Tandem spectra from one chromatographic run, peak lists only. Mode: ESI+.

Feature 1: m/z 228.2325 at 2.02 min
Peak  MZ  I
1  95.1163  154
2  110.1203  364
3  116.0734  82
4  129.0184  97
5  186.0687  91
6  186.9523  114
7  193.0457  314
8  210.0442  187
9  211.1693  999

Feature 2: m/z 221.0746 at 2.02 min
Peak  MZ  I
1  121.1070  69
2  188.8724  97
3  203.1435  999
4  204.0479  38

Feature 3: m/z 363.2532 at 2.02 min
Peak  MZ  I
1  247.0739  706
2  263.3146  161
3  312.0823  179
4  318.0601  245
5  336.7363  253
6  338.0003  180
7  345.0460  999
8  345.9280  174
9  347.0485  304
10  363.2550  220

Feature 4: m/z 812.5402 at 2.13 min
Peak  MZ  I
1  207.9657  173
2  421.3453  56
3  508.3626  61
4  605.6111  256
5  613.4434  47
6  627.6047  999
7  640.2825  62
8  714.7906  198
9  715.6270  55
10  794.5599  42

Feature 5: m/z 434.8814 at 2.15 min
Peak  MZ  I
1  298.1612  132
2  320.9467  318
3  322.1791  133
4  323.0315  999
5  325.1012  152
6  349.9659  259
7  391.0657  510
8  412.8354  162
9  417.0618  139
10  417.7148  271

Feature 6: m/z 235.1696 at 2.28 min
Peak  MZ  I
1  105.0271  147
2  121.1414  86
3  128.9623  324
4  175.0925  238
5  177.2019  82
6  179.1351  467
7  193.1159  104
8  194.9353  94
9  199.1432  124
10  217.1880  999

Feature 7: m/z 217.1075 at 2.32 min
Peak  MZ  I
1  111.1243  88
2  117.0859  54
3  129.0161  62
4  155.0473  659
5  156.1036  67
6  157.1024  69
7  173.1615  693
8  175.1363  75
9  199.1335  999
10  200.0996  268

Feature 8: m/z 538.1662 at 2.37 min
Peak  MZ  I
1  139.0224  42
2  281.0933  79
3  301.2152  67
4  343.2660  76
5  456.0417  60
6  493.2393  45
7  504.3131  50
8  505.2210  324
9  520.2298  109
10  521.2465  999

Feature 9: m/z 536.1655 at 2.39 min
Peak  MZ  I
1  147.0657  111
2  149.0447  497
3  221.0860  99
4  281.0511  999
5  299.0614  796
6  326.9689  113
7  341.0166  83
8  344.9788  100
9  359.0266  127
10  415.0359  527

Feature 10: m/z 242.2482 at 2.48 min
Peak  MZ  I
1  155.1659  42
2  169.9953  53
3  179.1309  42
4  182.1830  69
5  198.0233  337
6  199.1811  73
7  207.2262  224
8  224.0640  490
9  225.0721  999

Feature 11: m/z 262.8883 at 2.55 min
Peak  MZ  I
1  131.8674  32
2  133.1659  30
3  142.9384  327
4  164.9207  999
5  173.1638  31
6  193.8266  35
7  245.2269  67
8  251.0112  30
9  252.2728  31
10  262.8882  567

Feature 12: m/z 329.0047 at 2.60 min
Peak  MZ  I
1  98.9840  999
2  174.9924  256
3  176.9896  109
4  186.9117  193
5  271.1678  50
6  318.9344  58

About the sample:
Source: Homo sapiens
Acquired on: LTQ Orbitrap Velos
Material: Calu-3 2B4 cells
Time: 12 hours
Treatment: icMERS-CoV infection
Method: lipidomics, positive mode
Project: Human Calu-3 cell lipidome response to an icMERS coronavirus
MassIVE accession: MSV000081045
